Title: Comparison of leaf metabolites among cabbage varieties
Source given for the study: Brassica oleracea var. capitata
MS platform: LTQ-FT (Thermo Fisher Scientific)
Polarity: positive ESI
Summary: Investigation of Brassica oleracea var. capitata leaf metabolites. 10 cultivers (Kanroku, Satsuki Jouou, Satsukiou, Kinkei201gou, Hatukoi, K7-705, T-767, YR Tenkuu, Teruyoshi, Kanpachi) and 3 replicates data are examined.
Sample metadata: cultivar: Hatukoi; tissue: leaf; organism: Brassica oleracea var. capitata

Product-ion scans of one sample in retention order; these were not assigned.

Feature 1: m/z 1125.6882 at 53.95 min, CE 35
| m/z (Th) | rel. int. |
| --- | --- |
| 1107.638 | 262 |
| 1106.610 | 195 |
| 1097.643 | 33 |
| 1067.650 | 999 |
| 1066.710 | 870 |
| 1065.918 | 95 |
| 1039.629 | 41 |
| 1038.733 | 32 |
| 996.620 | 84 |
| 995.615 | 58 |

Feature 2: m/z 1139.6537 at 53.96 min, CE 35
| m/z (Th) | rel. int. |
| --- | --- |
| 1121.616 | 368 |
| 1111.748 | 25 |
| 1081.609 | 999 |
| 1053.614 | 20 |
| 1010.490 | 31 |

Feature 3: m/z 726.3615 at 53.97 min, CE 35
| m/z (Th) | rel. int. |
| --- | --- |
| 708.392 | 197 |
| 707.212 | 265 |
| 614.796 | 254 |
| 614.160 | 543 |
| 613.314 | 999 |
| 596.334 | 144 |
| 558.168 | 178 |
| 469.072 | 640 |
| 413.319 | 166 |
| 318.990 | 195 |

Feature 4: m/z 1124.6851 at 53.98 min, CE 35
| m/z (Th) | rel. int. |
| --- | --- |
| 1106.645 | 245 |
| 1105.680 | 221 |
| 1096.633 | 35 |
| 1095.575 | 36 |
| 1066.622 | 999 |
| 1065.635 | 976 |
| 1038.755 | 37 |
| 1037.648 | 35 |
| 995.699 | 76 |
| 994.565 | 89 |

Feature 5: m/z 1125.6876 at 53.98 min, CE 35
| m/z (Th) | rel. int. |
| --- | --- |
| 1107.663 | 262 |
| 1106.608 | 174 |
| 1097.667 | 35 |
| 1096.630 | 29 |
| 1067.661 | 999 |
| 1066.725 | 656 |
| 1066.069 | 125 |
| 1039.559 | 39 |
| 996.672 | 65 |
| 995.609 | 66 |

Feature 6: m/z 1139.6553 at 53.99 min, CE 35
| m/z (Th) | rel. int. |
| --- | --- |
| 1121.595 | 371 |
| 1111.720 | 22 |
| 1081.559 | 999 |
| 1053.512 | 24 |
| 1010.586 | 40 |

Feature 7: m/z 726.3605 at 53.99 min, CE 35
| m/z (Th) | rel. int. |
| --- | --- |
| 708.110 | 331 |
| 658.631 | 235 |
| 613.264 | 999 |
| 596.678 | 255 |
| 551.433 | 246 |
| 524.617 | 469 |
| 469.346 | 247 |
| 414.366 | 182 |
| 371.258 | 228 |
| 319.308 | 287 |

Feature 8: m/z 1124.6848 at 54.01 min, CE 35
| m/z (Th) | rel. int. |
| --- | --- |
| 1106.637 | 245 |
| 1105.693 | 226 |
| 1096.592 | 35 |
| 1095.597 | 40 |
| 1066.606 | 996 |
| 1065.621 | 999 |
| 1038.663 | 40 |
| 1037.587 | 37 |
| 995.585 | 79 |
| 994.476 | 75 |

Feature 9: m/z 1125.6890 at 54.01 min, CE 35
| m/z (Th) | rel. int. |
| --- | --- |
| 1107.707 | 269 |
| 1106.669 | 104 |
| 1097.608 | 42 |
| 1067.694 | 999 |
| 1066.831 | 589 |
| 1066.062 | 103 |
| 1039.646 | 48 |
| 996.647 | 74 |
| 995.475 | 66 |
| 865.551 | 24 |

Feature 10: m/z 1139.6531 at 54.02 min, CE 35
| m/z (Th) | rel. int. |
| --- | --- |
| 1121.663 | 382 |
| 1111.717 | 25 |
| 1081.564 | 999 |
| 1053.565 | 31 |
| 1010.626 | 42 |

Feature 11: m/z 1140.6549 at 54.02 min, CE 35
| m/z (Th) | rel. int. |
| --- | --- |
| 1122.669 | 369 |
| 1121.639 | 371 |
| 1112.648 | 29 |
| 1111.623 | 34 |
| 1082.596 | 915 |
| 1081.591 | 999 |
| 1054.689 | 31 |
| 1053.707 | 23 |
| 1011.578 | 34 |
| 1010.609 | 41 |

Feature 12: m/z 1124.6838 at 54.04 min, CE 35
| m/z (Th) | rel. int. |
| --- | --- |
| 1106.672 | 217 |
| 1105.687 | 239 |
| 1096.688 | 32 |
| 1095.598 | 42 |
| 1066.639 | 832 |
| 1065.682 | 999 |
| 1037.721 | 35 |
| 995.571 | 43 |
| 994.559 | 75 |
| 863.531 | 29 |

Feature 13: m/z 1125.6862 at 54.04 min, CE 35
| m/z (Th) | rel. int. |
| --- | --- |
| 1107.653 | 240 |
| 1106.713 | 163 |
| 1097.734 | 40 |
| 1067.616 | 999 |
| 1066.579 | 714 |
| 1039.659 | 36 |
| 996.690 | 44 |
| 995.885 | 70 |
| 995.084 | 25 |
| 865.623 | 26 |

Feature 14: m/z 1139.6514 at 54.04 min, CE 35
| m/z (Th) | rel. int. |
| --- | --- |
| 1121.591 | 366 |
| 1111.620 | 21 |
| 1081.568 | 999 |
| 1053.643 | 24 |
| 1010.626 | 39 |

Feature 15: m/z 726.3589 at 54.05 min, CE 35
| m/z (Th) | rel. int. |
| --- | --- |
| 707.789 | 309 |
| 669.277 | 206 |
| 626.942 | 319 |
| 613.421 | 999 |
| 612.343 | 190 |
| 488.074 | 250 |
| 484.852 | 187 |
| 469.424 | 532 |
| 445.171 | 305 |
| 319.329 | 284 |

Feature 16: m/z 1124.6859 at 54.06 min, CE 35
| m/z (Th) | rel. int. |
| --- | --- |
| 1106.711 | 231 |
| 1105.782 | 173 |
| 1096.726 | 43 |
| 1095.583 | 29 |
| 1066.633 | 999 |
| 1065.700 | 694 |
| 1038.719 | 41 |
| 995.622 | 61 |
| 994.692 | 53 |
| 863.518 | 24 |

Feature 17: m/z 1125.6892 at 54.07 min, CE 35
| m/z (Th) | rel. int. |
| --- | --- |
| 1107.644 | 245 |
| 1106.638 | 140 |
| 1097.711 | 39 |
| 1096.617 | 21 |
| 1067.641 | 999 |
| 1066.560 | 726 |
| 1039.631 | 43 |
| 1038.550 | 22 |
| 996.759 | 58 |
| 995.677 | 46 |

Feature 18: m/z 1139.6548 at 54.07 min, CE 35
| m/z (Th) | rel. int. |
| --- | --- |
| 1121.691 | 378 |
| 1121.066 | 34 |
| 1111.634 | 28 |
| 1081.656 | 999 |
| 1081.026 | 92 |
| 1053.608 | 27 |
| 1010.511 | 44 |

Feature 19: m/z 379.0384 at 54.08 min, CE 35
| m/z (Th) | rel. int. |
| --- | --- |
| 310.948 | 999 |
| 310.023 | 401 |

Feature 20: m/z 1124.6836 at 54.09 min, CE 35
| m/z (Th) | rel. int. |
| --- | --- |
| 1106.582 | 219 |
| 1105.620 | 167 |
| 1096.712 | 42 |
| 1095.612 | 26 |
| 1066.646 | 999 |
| 1065.657 | 962 |
| 1038.662 | 35 |
| 1037.723 | 32 |
| 995.704 | 63 |
| 994.581 | 77 |

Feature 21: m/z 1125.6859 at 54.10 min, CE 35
| m/z (Th) | rel. int. |
| --- | --- |
| 1107.686 | 182 |
| 1106.639 | 226 |
| 1097.785 | 31 |
| 1096.705 | 38 |
| 1067.631 | 679 |
| 1066.607 | 999 |
| 1038.658 | 37 |
| 996.621 | 49 |
| 995.622 | 67 |
| 899.511 | 21 |

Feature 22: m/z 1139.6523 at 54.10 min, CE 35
| m/z (Th) | rel. int. |
| --- | --- |
| 1121.562 | 387 |
| 1111.561 | 30 |
| 1081.615 | 999 |
| 1053.597 | 31 |
| 1010.670 | 44 |

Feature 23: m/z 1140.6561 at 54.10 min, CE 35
| m/z (Th) | rel. int. |
| --- | --- |
| 1122.633 | 394 |
| 1121.656 | 331 |
| 1112.667 | 30 |
| 1111.584 | 23 |
| 1082.630 | 999 |
| 1081.612 | 936 |
| 1054.692 | 33 |
| 1053.711 | 27 |
| 1011.597 | 41 |
| 1010.569 | 37 |

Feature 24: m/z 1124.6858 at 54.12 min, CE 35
| m/z (Th) | rel. int. |
| --- | --- |
| 1106.743 | 228 |
| 1105.684 | 247 |
| 1096.615 | 36 |
| 1095.560 | 36 |
| 1066.651 | 951 |
| 1065.649 | 999 |
| 1038.736 | 33 |
| 1037.760 | 35 |
| 995.630 | 52 |
| 994.616 | 77 |

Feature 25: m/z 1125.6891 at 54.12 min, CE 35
| m/z (Th) | rel. int. |
| --- | --- |
| 1107.672 | 291 |
| 1106.661 | 251 |
| 1097.742 | 46 |
| 1096.803 | 46 |
| 1067.653 | 999 |
| 1066.728 | 998 |
| 1066.041 | 170 |
| 1038.783 | 45 |
| 996.703 | 59 |
| 995.608 | 79 |

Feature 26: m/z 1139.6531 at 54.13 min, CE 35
| m/z (Th) | rel. int. |
| --- | --- |
| 1121.636 | 374 |
| 1111.660 | 21 |
| 1081.606 | 999 |
| 1053.550 | 20 |
| 1010.532 | 34 |

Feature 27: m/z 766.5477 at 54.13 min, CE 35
| m/z (Th) | rel. int. |
| --- | --- |
| 748.638 | 190 |
| 654.387 | 243 |
| 653.594 | 73 |
| 626.780 | 81 |
| 587.488 | 999 |
| 569.408 | 102 |
| 539.573 | 83 |
| 513.468 | 70 |
| 489.386 | 112 |
| 486.514 | 64 |

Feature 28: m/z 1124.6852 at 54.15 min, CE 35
| m/z (Th) | rel. int. |
| --- | --- |
| 1106.667 | 195 |
| 1105.824 | 157 |
| 1096.670 | 37 |
| 1066.638 | 999 |
| 1065.635 | 526 |
| 1038.759 | 35 |
| 995.581 | 75 |
| 994.555 | 48 |
| 864.695 | 21 |

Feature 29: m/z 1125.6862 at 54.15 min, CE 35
| m/z (Th) | rel. int. |
| --- | --- |
| 1107.757 | 225 |
| 1106.592 | 196 |
| 1097.690 | 31 |
| 1096.622 | 34 |
| 1067.672 | 791 |
| 1066.583 | 999 |
| 1039.614 | 22 |
| 1038.694 | 32 |
| 996.671 | 50 |
| 995.641 | 63 |

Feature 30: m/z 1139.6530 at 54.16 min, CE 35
| m/z (Th) | rel. int. |
| --- | --- |
| 1121.594 | 364 |
| 1111.633 | 31 |
| 1082.457 | 20 |
| 1081.570 | 999 |
| 1053.639 | 27 |
| 1010.664 | 31 |

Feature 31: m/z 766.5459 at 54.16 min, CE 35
| m/z (Th) | rel. int. |
| --- | --- |
| 749.238 | 48 |
| 731.396 | 80 |
| 656.383 | 126 |
| 653.821 | 106 |
| 637.602 | 55 |
| 626.344 | 43 |
| 587.494 | 999 |
| 569.392 | 100 |
| 429.257 | 55 |
| 335.361 | 76 |

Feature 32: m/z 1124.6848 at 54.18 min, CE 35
| m/z (Th) | rel. int. |
| --- | --- |
| 1106.635 | 252 |
| 1105.645 | 135 |
| 1096.614 | 39 |
| 1095.632 | 23 |
| 1066.607 | 999 |
| 1065.602 | 641 |
| 1038.672 | 38 |
| 1037.646 | 21 |
| 995.546 | 67 |
| 994.553 | 52 |

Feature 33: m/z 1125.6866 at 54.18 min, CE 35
| m/z (Th) | rel. int. |
| --- | --- |
| 1107.679 | 257 |
| 1106.637 | 240 |
| 1097.664 | 33 |
| 1096.611 | 37 |
| 1067.618 | 999 |
| 1066.652 | 888 |
| 1065.861 | 94 |
| 1039.676 | 35 |
| 996.734 | 60 |
| 995.653 | 91 |

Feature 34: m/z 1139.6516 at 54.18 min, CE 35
| m/z (Th) | rel. int. |
| --- | --- |
| 1121.592 | 375 |
| 1111.589 | 28 |
| 1081.553 | 999 |
| 1053.579 | 36 |
| 1010.467 | 36 |

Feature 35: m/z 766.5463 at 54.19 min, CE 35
| m/z (Th) | rel. int. |
| --- | --- |
| 748.660 | 157 |
| 731.312 | 282 |
| 656.284 | 112 |
| 654.603 | 187 |
| 637.616 | 137 |
| 587.430 | 999 |
| 586.765 | 131 |
| 569.549 | 161 |
| 554.428 | 162 |
| 335.225 | 139 |

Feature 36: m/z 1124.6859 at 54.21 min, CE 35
| m/z (Th) | rel. int. |
| --- | --- |
| 1106.634 | 253 |
| 1105.619 | 173 |
| 1096.662 | 39 |
| 1095.626 | 31 |
| 1066.623 | 999 |
| 1065.636 | 835 |
| 1038.613 | 34 |
| 1037.661 | 26 |
| 995.585 | 66 |
| 994.562 | 62 |

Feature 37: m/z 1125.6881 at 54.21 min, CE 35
| m/z (Th) | rel. int. |
| --- | --- |
| 1107.638 | 256 |
| 1106.650 | 128 |
| 1097.698 | 37 |
| 1096.661 | 25 |
| 1067.616 | 999 |
| 1066.583 | 695 |
| 1039.734 | 33 |
| 1038.581 | 28 |
| 996.616 | 58 |
| 995.687 | 54 |

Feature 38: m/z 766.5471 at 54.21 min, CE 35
| m/z (Th) | rel. int. |
| --- | --- |
| 749.211 | 97 |
| 656.572 | 171 |
| 654.358 | 395 |
| 653.382 | 76 |
| 600.634 | 91 |
| 587.571 | 999 |
| 586.910 | 273 |
| 569.571 | 149 |
| 311.279 | 84 |
| 309.324 | 85 |

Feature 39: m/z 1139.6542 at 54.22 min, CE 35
| m/z (Th) | rel. int. |
| --- | --- |
| 1121.596 | 394 |
| 1111.598 | 27 |
| 1081.616 | 999 |
| 1053.577 | 32 |
| 1010.686 | 40 |

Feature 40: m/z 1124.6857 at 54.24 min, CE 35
| m/z (Th) | rel. int. |
| --- | --- |
| 1106.656 | 248 |
| 1105.668 | 230 |
| 1096.659 | 35 |
| 1095.654 | 39 |
| 1066.661 | 999 |
| 1065.695 | 984 |
| 1038.711 | 41 |
| 1037.762 | 44 |
| 995.717 | 79 |
| 994.577 | 74 |

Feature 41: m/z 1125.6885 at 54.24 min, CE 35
| m/z (Th) | rel. int. |
| --- | --- |
| 1107.745 | 278 |
| 1106.663 | 250 |
| 1097.670 | 45 |
| 1096.656 | 33 |
| 1067.717 | 829 |
| 1066.894 | 999 |
| 1066.154 | 242 |
| 1039.719 | 46 |
| 996.648 | 75 |
| 995.708 | 66 |

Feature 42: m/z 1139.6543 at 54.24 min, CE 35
| m/z (Th) | rel. int. |
| --- | --- |
| 1121.629 | 395 |
| 1081.594 | 999 |
| 1053.575 | 36 |
| 1010.693 | 44 |

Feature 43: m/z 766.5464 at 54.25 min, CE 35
| m/z (Th) | rel. int. |
| --- | --- |
| 748.500 | 63 |
| 731.166 | 163 |
| 702.172 | 54 |
| 656.463 | 165 |
| 654.542 | 299 |
| 653.498 | 121 |
| 587.525 | 999 |
| 569.379 | 153 |
| 551.122 | 69 |
| 513.178 | 55 |

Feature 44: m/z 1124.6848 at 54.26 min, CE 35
| m/z (Th) | rel. int. |
| --- | --- |
| 1106.647 | 241 |
| 1105.646 | 241 |
| 1096.639 | 46 |
| 1095.554 | 34 |
| 1066.658 | 999 |
| 1065.688 | 912 |
| 1038.655 | 38 |
| 1037.660 | 32 |
| 995.676 | 75 |
| 994.642 | 63 |

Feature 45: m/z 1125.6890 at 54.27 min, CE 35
| m/z (Th) | rel. int. |
| --- | --- |
| 1107.635 | 226 |
| 1106.629 | 282 |
| 1097.670 | 32 |
| 1096.629 | 48 |
| 1067.639 | 836 |
| 1066.703 | 999 |
| 1066.069 | 224 |
| 1038.654 | 35 |
| 996.675 | 55 |
| 995.589 | 74 |

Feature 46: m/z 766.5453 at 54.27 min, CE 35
| m/z (Th) | rel. int. |
| --- | --- |
| 749.131 | 111 |
| 731.365 | 252 |
| 656.571 | 220 |
| 654.593 | 343 |
| 637.502 | 149 |
| 587.458 | 999 |
| 569.428 | 178 |
| 489.334 | 111 |
| 335.195 | 110 |
| 309.310 | 101 |

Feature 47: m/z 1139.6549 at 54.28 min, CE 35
| m/z (Th) | rel. int. |
| --- | --- |
| 1121.572 | 388 |
| 1111.508 | 28 |
| 1082.625 | 25 |
| 1081.595 | 999 |
| 1053.605 | 23 |
| 1010.670 | 44 |

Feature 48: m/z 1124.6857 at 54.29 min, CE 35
| m/z (Th) | rel. int. |
| --- | --- |
| 1106.633 | 226 |
| 1105.703 | 216 |
| 1096.744 | 33 |
| 1095.625 | 32 |
| 1066.631 | 933 |
| 1065.710 | 999 |
| 1038.719 | 38 |
| 1037.677 | 41 |
| 995.679 | 76 |
| 994.557 | 79 |

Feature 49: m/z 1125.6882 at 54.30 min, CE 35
| m/z (Th) | rel. int. |
| --- | --- |
| 1107.662 | 154 |
| 1106.628 | 230 |
| 1097.653 | 28 |
| 1096.658 | 37 |
| 1067.634 | 560 |
| 1066.631 | 999 |
| 1039.674 | 20 |
| 1038.726 | 31 |
| 996.692 | 34 |
| 995.647 | 75 |

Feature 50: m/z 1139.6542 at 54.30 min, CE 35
| m/z (Th) | rel. int. |
| --- | --- |
| 1121.620 | 406 |
| 1111.680 | 23 |
| 1081.571 | 999 |
| 1053.596 | 23 |
| 1010.599 | 31 |

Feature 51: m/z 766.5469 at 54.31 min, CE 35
| m/z (Th) | rel. int. |
| --- | --- |
| 749.269 | 66 |
| 731.102 | 69 |
| 678.525 | 58 |
| 656.472 | 58 |
| 654.326 | 133 |
| 653.487 | 75 |
| 632.042 | 48 |
| 587.520 | 999 |
| 585.629 | 54 |
| 569.418 | 109 |

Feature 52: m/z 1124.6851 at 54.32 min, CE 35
| m/z (Th) | rel. int. |
| --- | --- |
| 1106.649 | 209 |
| 1105.679 | 218 |
| 1096.655 | 25 |
| 1095.647 | 37 |
| 1066.630 | 852 |
| 1065.696 | 999 |
| 1038.646 | 33 |
| 1037.631 | 35 |
| 995.588 | 57 |
| 994.635 | 75 |

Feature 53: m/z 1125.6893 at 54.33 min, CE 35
| m/z (Th) | rel. int. |
| --- | --- |
| 1107.660 | 204 |
| 1106.661 | 208 |
| 1097.727 | 34 |
| 1096.748 | 36 |
| 1067.640 | 778 |
| 1066.589 | 999 |
| 1039.632 | 29 |
| 1038.657 | 25 |
| 996.606 | 53 |
| 995.574 | 64 |

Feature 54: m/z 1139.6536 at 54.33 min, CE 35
| m/z (Th) | rel. int. |
| --- | --- |
| 1121.607 | 371 |
| 1111.629 | 24 |
| 1081.561 | 999 |
| 1053.639 | 34 |
| 1010.684 | 36 |

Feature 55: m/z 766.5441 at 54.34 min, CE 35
| m/z (Th) | rel. int. |
| --- | --- |
| 749.364 | 124 |
| 748.383 | 105 |
| 731.299 | 81 |
| 692.045 | 132 |
| 654.451 | 362 |
| 626.432 | 94 |
| 623.484 | 81 |
| 587.367 | 999 |
| 569.500 | 360 |
| 513.130 | 118 |

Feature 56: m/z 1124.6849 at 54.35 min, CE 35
| m/z (Th) | rel. int. |
| --- | --- |
| 1106.673 | 244 |
| 1105.690 | 214 |
| 1096.626 | 34 |
| 1095.613 | 41 |
| 1066.634 | 999 |
| 1065.660 | 958 |
| 1038.608 | 41 |
| 1037.610 | 32 |
| 995.574 | 72 |
| 994.601 | 65 |

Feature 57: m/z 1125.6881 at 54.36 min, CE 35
| m/z (Th) | rel. int. |
| --- | --- |
| 1107.696 | 155 |
| 1106.637 | 221 |
| 1096.650 | 37 |
| 1067.647 | 569 |
| 1066.611 | 999 |
| 1039.580 | 24 |
| 1038.675 | 28 |
| 996.728 | 34 |
| 995.733 | 61 |
| 995.103 | 24 |

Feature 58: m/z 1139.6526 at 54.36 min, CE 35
| m/z (Th) | rel. int. |
| --- | --- |
| 1121.577 | 393 |
| 1111.537 | 37 |
| 1082.551 | 22 |
| 1081.580 | 999 |
| 1053.633 | 31 |
| 1010.503 | 53 |

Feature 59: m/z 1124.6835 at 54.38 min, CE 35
| m/z (Th) | rel. int. |
| --- | --- |
| 1106.648 | 243 |
| 1105.693 | 248 |
| 1096.716 | 36 |
| 1066.636 | 939 |
| 1065.655 | 999 |
| 1038.708 | 33 |
| 1037.640 | 32 |
| 995.722 | 75 |
| 994.576 | 86 |
| 863.453 | 30 |

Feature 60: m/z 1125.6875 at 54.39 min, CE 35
| m/z (Th) | rel. int. |
| --- | --- |
| 1107.646 | 232 |
| 1106.617 | 127 |
| 1097.792 | 23 |
| 1096.767 | 30 |
| 1067.593 | 999 |
| 1066.568 | 628 |
| 1039.649 | 36 |
| 1038.582 | 21 |
| 996.581 | 72 |
| 995.536 | 42 |

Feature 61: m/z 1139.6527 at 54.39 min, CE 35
| m/z (Th) | rel. int. |
| --- | --- |
| 1121.600 | 379 |
| 1111.548 | 38 |
| 1081.571 | 999 |
| 1053.551 | 31 |
| 1010.682 | 40 |

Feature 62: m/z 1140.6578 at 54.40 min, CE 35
| m/z (Th) | rel. int. |
| --- | --- |
| 1122.598 | 389 |
| 1121.641 | 299 |
| 1112.733 | 25 |
| 1111.636 | 23 |
| 1082.583 | 999 |
| 1081.600 | 816 |
| 1054.617 | 30 |
| 1053.697 | 25 |
| 1011.661 | 42 |
| 1010.646 | 42 |

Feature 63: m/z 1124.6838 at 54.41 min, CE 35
| m/z (Th) | rel. int. |
| --- | --- |
| 1106.648 | 251 |
| 1105.679 | 152 |
| 1096.620 | 28 |
| 1095.607 | 30 |
| 1066.644 | 999 |
| 1065.623 | 680 |
| 1038.637 | 36 |
| 995.674 | 81 |
| 994.595 | 54 |
| 864.512 | 25 |

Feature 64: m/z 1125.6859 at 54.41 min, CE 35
| m/z (Th) | rel. int. |
| --- | --- |
| 1107.676 | 180 |
| 1106.645 | 236 |
| 1096.711 | 25 |
| 1067.627 | 632 |
| 1066.585 | 999 |
| 1039.595 | 24 |
| 1038.459 | 38 |
| 996.626 | 43 |
| 995.627 | 62 |

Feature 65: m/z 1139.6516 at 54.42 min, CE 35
| m/z (Th) | rel. int. |
| --- | --- |
| 1121.602 | 416 |
| 1111.687 | 33 |
| 1081.613 | 999 |
| 1080.978 | 71 |
| 1053.699 | 28 |
| 1010.559 | 53 |

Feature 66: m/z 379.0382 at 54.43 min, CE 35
| m/z (Th) | rel. int. |
| --- | --- |
| 311.019 | 999 |
| 310.121 | 408 |

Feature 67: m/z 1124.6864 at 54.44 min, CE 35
| m/z (Th) | rel. int. |
| --- | --- |
| 1106.659 | 255 |
| 1105.690 | 166 |
| 1096.595 | 36 |
| 1095.649 | 25 |
| 1066.650 | 999 |
| 1065.672 | 733 |
| 1038.678 | 34 |
| 1037.718 | 24 |
| 995.692 | 67 |
| 994.591 | 56 |

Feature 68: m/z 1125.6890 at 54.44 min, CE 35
| m/z (Th) | rel. int. |
| --- | --- |
| 1107.663 | 247 |
| 1106.624 | 217 |
| 1097.742 | 35 |
| 1096.626 | 42 |
| 1067.626 | 985 |
| 1066.567 | 999 |
| 1039.662 | 34 |
| 1038.764 | 37 |
| 996.651 | 59 |
| 995.637 | 80 |

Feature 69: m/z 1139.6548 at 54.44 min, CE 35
| m/z (Th) | rel. int. |
| --- | --- |
| 1121.598 | 391 |
| 1111.670 | 27 |
| 1081.614 | 999 |
| 1053.588 | 31 |
| 1010.595 | 43 |

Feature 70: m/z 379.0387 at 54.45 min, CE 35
| m/z (Th) | rel. int. |
| --- | --- |
| 310.953 | 999 |
| 310.071 | 402 |

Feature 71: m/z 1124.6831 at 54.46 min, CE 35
| m/z (Th) | rel. int. |
| --- | --- |
| 1106.671 | 262 |
| 1105.729 | 157 |
| 1096.607 | 44 |
| 1095.527 | 25 |
| 1066.639 | 999 |
| 1065.713 | 735 |
| 1038.652 | 34 |
| 1037.719 | 21 |
| 995.547 | 72 |
| 994.533 | 53 |

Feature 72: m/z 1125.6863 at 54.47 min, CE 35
| m/z (Th) | rel. int. |
| --- | --- |
| 1107.746 | 274 |
| 1106.657 | 225 |
| 1097.661 | 36 |
| 1096.711 | 31 |
| 1067.629 | 999 |
| 1066.727 | 840 |
| 1066.058 | 134 |
| 1039.691 | 42 |
| 996.725 | 85 |
| 995.614 | 62 |

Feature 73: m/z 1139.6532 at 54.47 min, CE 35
| m/z (Th) | rel. int. |
| --- | --- |
| 1121.631 | 368 |
| 1111.718 | 25 |
| 1082.549 | 20 |
| 1081.598 | 999 |
| 1053.748 | 29 |
| 1010.536 | 43 |

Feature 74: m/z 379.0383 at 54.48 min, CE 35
| m/z (Th) | rel. int. |
| --- | --- |
| 310.974 | 999 |
| 310.007 | 306 |

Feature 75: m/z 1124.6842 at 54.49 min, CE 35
| m/z (Th) | rel. int. |
| --- | --- |
| 1106.641 | 242 |
| 1105.670 | 213 |
| 1096.718 | 40 |
| 1095.610 | 36 |
| 1066.644 | 971 |
| 1065.641 | 999 |
| 1038.646 | 32 |
| 1037.688 | 32 |
| 995.601 | 71 |
| 994.546 | 74 |

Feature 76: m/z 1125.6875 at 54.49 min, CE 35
| m/z (Th) | rel. int. |
| --- | --- |
| 1107.679 | 194 |
| 1106.657 | 218 |
| 1097.708 | 29 |
| 1096.652 | 37 |
| 1067.636 | 776 |
| 1066.621 | 999 |
| 1039.711 | 31 |
| 1038.556 | 33 |
| 996.707 | 54 |
| 995.649 | 59 |

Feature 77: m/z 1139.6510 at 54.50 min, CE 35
| m/z (Th) | rel. int. |
| --- | --- |
| 1121.627 | 372 |
| 1111.584 | 33 |
| 1081.586 | 999 |
| 1053.832 | 24 |
| 1010.628 | 43 |

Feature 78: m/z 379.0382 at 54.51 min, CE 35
| m/z (Th) | rel. int. |
| --- | --- |
| 311.017 | 999 |
| 310.125 | 418 |

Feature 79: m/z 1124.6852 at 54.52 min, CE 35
| m/z (Th) | rel. int. |
| --- | --- |
| 1106.598 | 250 |
| 1105.640 | 129 |
| 1096.668 | 45 |
| 1066.635 | 999 |
| 1065.617 | 595 |
| 1038.678 | 31 |
| 1037.819 | 23 |
| 995.531 | 70 |
| 994.502 | 44 |

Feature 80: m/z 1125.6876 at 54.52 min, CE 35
| m/z (Th) | rel. int. |
| --- | --- |
| 1107.653 | 259 |
| 1106.642 | 220 |
| 1097.779 | 38 |
| 1096.664 | 39 |
| 1067.714 | 726 |
| 1066.869 | 999 |
| 1066.131 | 205 |
| 1038.549 | 41 |
| 996.599 | 55 |
| 995.695 | 77 |

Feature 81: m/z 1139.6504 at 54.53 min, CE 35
| m/z (Th) | rel. int. |
| --- | --- |
| 1121.601 | 411 |
| 1111.749 | 20 |
| 1081.568 | 999 |
| 1053.551 | 28 |
| 1010.570 | 35 |

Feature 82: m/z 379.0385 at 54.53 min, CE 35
| m/z (Th) | rel. int. |
| --- | --- |
| 310.976 | 999 |
| 309.997 | 330 |

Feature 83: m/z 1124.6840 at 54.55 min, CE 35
| m/z (Th) | rel. int. |
| --- | --- |
| 1106.647 | 259 |
| 1105.638 | 195 |
| 1096.714 | 35 |
| 1095.641 | 39 |
| 1066.638 | 999 |
| 1065.688 | 870 |
| 1038.582 | 37 |
| 1037.647 | 33 |
| 995.641 | 63 |
| 994.607 | 70 |

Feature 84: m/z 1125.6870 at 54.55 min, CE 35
| m/z (Th) | rel. int. |
| --- | --- |
| 1107.696 | 230 |
| 1106.805 | 170 |
| 1097.819 | 36 |
| 1096.738 | 21 |
| 1067.619 | 999 |
| 1066.610 | 678 |
| 1039.753 | 39 |
| 996.706 | 57 |
| 995.606 | 50 |

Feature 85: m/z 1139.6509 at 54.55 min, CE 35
| m/z (Th) | rel. int. |
| --- | --- |
| 1121.596 | 390 |
| 1111.639 | 24 |
| 1081.534 | 999 |
| 1053.643 | 29 |
| 1010.504 | 30 |

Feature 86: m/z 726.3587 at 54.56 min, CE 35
| m/z (Th) | rel. int. |
| --- | --- |
| 708.341 | 237 |
| 707.488 | 512 |
| 628.459 | 224 |
| 627.584 | 365 |
| 614.597 | 387 |
| 613.198 | 999 |
| 596.560 | 280 |
| 524.211 | 407 |
| 470.005 | 553 |
| 319.253 | 438 |

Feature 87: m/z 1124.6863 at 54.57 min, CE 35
| m/z (Th) | rel. int. |
| --- | --- |
| 1106.724 | 270 |
| 1105.681 | 138 |
| 1096.726 | 31 |
| 1095.926 | 24 |
| 1066.635 | 999 |
| 1065.641 | 607 |
| 1038.715 | 45 |
| 995.671 | 70 |
| 994.540 | 46 |

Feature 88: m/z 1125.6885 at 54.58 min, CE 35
| m/z (Th) | rel. int. |
| --- | --- |
| 1107.696 | 240 |
| 1106.682 | 235 |
| 1097.711 | 40 |
| 1096.645 | 35 |
| 1067.625 | 911 |
| 1066.693 | 999 |
| 1065.935 | 109 |
| 1038.649 | 45 |
| 996.613 | 57 |
| 995.629 | 68 |

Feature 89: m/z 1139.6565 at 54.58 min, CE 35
| m/z (Th) | rel. int. |
| --- | --- |
| 1121.598 | 408 |
| 1111.601 | 25 |
| 1081.544 | 999 |
| 1053.697 | 28 |
| 1010.652 | 30 |

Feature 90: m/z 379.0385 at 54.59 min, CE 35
| m/z (Th) | rel. int. |
| --- | --- |
| 311.008 | 999 |
| 310.042 | 341 |

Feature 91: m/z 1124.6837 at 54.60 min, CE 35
| m/z (Th) | rel. int. |
| --- | --- |
| 1106.674 | 271 |
| 1105.685 | 231 |
| 1096.798 | 37 |
| 1095.712 | 45 |
| 1066.646 | 981 |
| 1065.710 | 999 |
| 1038.721 | 39 |
| 1037.674 | 30 |
| 995.721 | 70 |
| 994.592 | 69 |

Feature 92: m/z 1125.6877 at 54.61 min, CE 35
| m/z (Th) | rel. int. |
| --- | --- |
| 1107.648 | 243 |
| 1106.665 | 232 |
| 1097.652 | 29 |
| 1096.618 | 40 |
| 1067.628 | 871 |
| 1066.546 | 999 |
| 1039.696 | 30 |
| 1038.666 | 29 |
| 996.619 | 60 |
| 995.654 | 66 |

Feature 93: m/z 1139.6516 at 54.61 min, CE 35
| m/z (Th) | rel. int. |
| --- | --- |
| 1121.601 | 405 |
| 1081.575 | 999 |
| 1053.521 | 32 |
| 1010.432 | 33 |

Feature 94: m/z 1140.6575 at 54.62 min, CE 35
| m/z (Th) | rel. int. |
| --- | --- |
| 1122.670 | 359 |
| 1121.690 | 355 |
| 1112.672 | 37 |
| 1111.645 | 30 |
| 1082.646 | 953 |
| 1081.641 | 999 |
| 1054.526 | 21 |
| 1053.593 | 28 |
| 1011.516 | 42 |
| 1010.477 | 37 |

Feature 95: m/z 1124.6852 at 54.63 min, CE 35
| m/z (Th) | rel. int. |
| --- | --- |
| 1106.639 | 216 |
| 1105.722 | 234 |
| 1096.656 | 31 |
| 1095.617 | 29 |
| 1066.642 | 859 |
| 1065.656 | 999 |
| 1038.666 | 34 |
| 1037.689 | 35 |
| 995.615 | 65 |
| 994.553 | 83 |

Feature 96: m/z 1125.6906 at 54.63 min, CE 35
| m/z (Th) | rel. int. |
| --- | --- |
| 1107.678 | 170 |
| 1106.664 | 224 |
| 1097.789 | 24 |
| 1096.686 | 37 |
| 1067.626 | 650 |
| 1066.631 | 999 |
| 1039.639 | 30 |
| 1038.733 | 29 |
| 996.747 | 42 |
| 995.672 | 71 |

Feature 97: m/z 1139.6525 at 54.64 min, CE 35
| m/z (Th) | rel. int. |
| --- | --- |
| 1121.607 | 380 |
| 1111.686 | 21 |
| 1081.630 | 999 |
| 1053.560 | 34 |
| 1010.511 | 39 |

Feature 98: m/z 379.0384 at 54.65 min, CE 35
| m/z (Th) | rel. int. |
| --- | --- |
| 310.930 | 999 |
| 309.977 | 342 |

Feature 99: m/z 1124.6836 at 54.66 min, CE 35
| m/z (Th) | rel. int. |
| --- | --- |
| 1106.685 | 251 |
| 1105.710 | 203 |
| 1096.707 | 35 |
| 1066.665 | 999 |
| 1065.695 | 899 |
| 1038.641 | 42 |
| 1037.634 | 30 |
| 995.632 | 77 |
| 994.575 | 63 |
| 863.516 | 27 |

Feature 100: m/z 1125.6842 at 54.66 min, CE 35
| m/z (Th) | rel. int. |
| --- | --- |
| 1107.704 | 246 |
| 1106.662 | 291 |
| 1097.700 | 36 |
| 1096.656 | 39 |
| 1067.649 | 885 |
| 1066.735 | 999 |
| 1066.049 | 161 |
| 1039.649 | 40 |
| 996.753 | 52 |
| 995.684 | 73 |

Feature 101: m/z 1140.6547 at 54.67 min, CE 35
| m/z (Th) | rel. int. |
| --- | --- |
| 1122.641 | 306 |
| 1121.685 | 358 |
| 1112.626 | 22 |
| 1111.651 | 35 |
| 1082.636 | 808 |
| 1081.687 | 999 |
| 1054.712 | 29 |
| 1053.639 | 22 |
| 1011.640 | 32 |
| 1010.575 | 43 |

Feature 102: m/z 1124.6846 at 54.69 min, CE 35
| m/z (Th) | rel. int. |
| --- | --- |
| 1106.659 | 236 |
| 1105.701 | 243 |
| 1096.684 | 31 |
| 1095.714 | 32 |
| 1066.647 | 884 |
| 1065.691 | 999 |
| 1038.541 | 39 |
| 1037.593 | 33 |
| 995.608 | 57 |
| 994.678 | 71 |

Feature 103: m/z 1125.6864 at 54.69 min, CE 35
| m/z (Th) | rel. int. |
| --- | --- |
| 1107.658 | 207 |
| 1106.648 | 273 |
| 1097.736 | 29 |
| 1096.600 | 45 |
| 1067.648 | 870 |
| 1066.693 | 999 |
| 1066.092 | 263 |
| 1038.760 | 33 |
| 996.711 | 57 |
| 995.604 | 82 |

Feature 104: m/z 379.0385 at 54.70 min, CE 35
| m/z (Th) | rel. int. |
| --- | --- |
| 310.966 | 999 |
| 309.976 | 322 |

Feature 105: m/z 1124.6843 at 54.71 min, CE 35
| m/z (Th) | rel. int. |
| --- | --- |
| 1106.721 | 240 |
| 1105.654 | 215 |
| 1096.626 | 39 |
| 1095.573 | 34 |
| 1066.649 | 999 |
| 1065.685 | 957 |
| 1038.682 | 46 |
| 1037.710 | 32 |
| 995.678 | 68 |
| 994.600 | 67 |

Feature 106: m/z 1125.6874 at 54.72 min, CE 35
| m/z (Th) | rel. int. |
| --- | --- |
| 1107.683 | 333 |
| 1106.619 | 194 |
| 1097.817 | 38 |
| 1067.743 | 999 |
| 1066.898 | 868 |
| 1066.137 | 186 |
| 1039.671 | 43 |
| 1038.606 | 32 |
| 996.675 | 78 |
| 995.710 | 66 |

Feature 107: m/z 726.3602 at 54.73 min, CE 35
| m/z (Th) | rel. int. |
| --- | --- |
| 707.407 | 722 |
| 626.652 | 194 |
| 613.973 | 345 |
| 613.225 | 999 |
| 596.431 | 403 |
| 575.207 | 215 |
| 487.398 | 213 |
| 469.148 | 371 |
| 467.391 | 179 |
| 309.174 | 186 |

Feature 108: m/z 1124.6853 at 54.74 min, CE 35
| m/z (Th) | rel. int. |
| --- | --- |
| 1106.644 | 216 |
| 1105.661 | 235 |
| 1095.642 | 40 |
| 1066.633 | 897 |
| 1065.682 | 999 |
| 1038.638 | 35 |
| 1037.632 | 34 |
| 995.649 | 55 |
| 994.569 | 76 |
| 863.466 | 32 |

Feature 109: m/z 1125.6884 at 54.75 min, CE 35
| m/z (Th) | rel. int. |
| --- | --- |
| 1107.708 | 226 |
| 1106.634 | 242 |
| 1096.633 | 32 |
| 1067.645 | 854 |
| 1066.712 | 999 |
| 1066.070 | 167 |
| 1039.612 | 36 |
| 1038.616 | 37 |
| 996.686 | 49 |
| 995.631 | 88 |

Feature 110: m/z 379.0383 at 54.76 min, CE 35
| m/z (Th) | rel. int. |
| --- | --- |
| 311.038 | 999 |
| 309.951 | 318 |

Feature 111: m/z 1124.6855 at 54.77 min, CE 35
| m/z (Th) | rel. int. |
| --- | --- |
| 1106.693 | 224 |
| 1105.644 | 224 |
| 1096.733 | 33 |
| 1095.589 | 34 |
| 1066.638 | 919 |
| 1065.670 | 999 |
| 1038.785 | 36 |
| 1037.706 | 33 |
| 995.723 | 54 |
| 994.624 | 74 |

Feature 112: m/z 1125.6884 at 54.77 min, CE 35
| m/z (Th) | rel. int. |
| --- | --- |
| 1107.672 | 308 |
| 1106.615 | 214 |
| 1097.643 | 49 |
| 1067.687 | 999 |
| 1066.763 | 910 |
| 1066.068 | 163 |
| 1039.681 | 45 |
| 1038.525 | 31 |
| 996.637 | 69 |
| 995.593 | 61 |

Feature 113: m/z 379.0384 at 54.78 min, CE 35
| m/z (Th) | rel. int. |
| --- | --- |
| 311.022 | 999 |
| 310.127 | 400 |

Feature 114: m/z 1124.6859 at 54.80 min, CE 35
| m/z (Th) | rel. int. |
| --- | --- |
| 1106.702 | 297 |
| 1105.698 | 182 |
| 1096.798 | 43 |
| 1095.676 | 30 |
| 1066.649 | 999 |
| 1065.689 | 795 |
| 1038.664 | 33 |
| 1037.861 | 23 |
| 995.636 | 67 |
| 994.673 | 57 |

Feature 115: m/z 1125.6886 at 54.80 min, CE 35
| m/z (Th) | rel. int. |
| --- | --- |
| 1107.669 | 211 |
| 1106.600 | 218 |
| 1097.697 | 26 |
| 1096.682 | 27 |
| 1067.658 | 830 |
| 1066.609 | 999 |
| 1039.744 | 35 |
| 1038.600 | 24 |
| 996.675 | 55 |
| 995.596 | 53 |

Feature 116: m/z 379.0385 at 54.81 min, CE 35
| m/z (Th) | rel. int. |
| --- | --- |
| 310.956 | 999 |
| 310.049 | 365 |

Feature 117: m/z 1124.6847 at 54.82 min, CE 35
| m/z (Th) | rel. int. |
| --- | --- |
| 1106.632 | 229 |
| 1105.640 | 167 |
| 1096.584 | 40 |
| 1095.540 | 24 |
| 1066.655 | 999 |
| 1065.647 | 890 |
| 1038.721 | 33 |
| 1037.628 | 27 |
| 995.631 | 56 |
| 994.591 | 70 |

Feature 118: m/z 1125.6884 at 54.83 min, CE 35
| m/z (Th) | rel. int. |
| --- | --- |
| 1107.671 | 266 |
| 1106.698 | 280 |
| 1097.683 | 46 |
| 1096.655 | 38 |
| 1067.629 | 933 |
| 1066.668 | 999 |
| 1065.937 | 139 |
| 1038.736 | 36 |
| 996.652 | 71 |
| 995.609 | 88 |
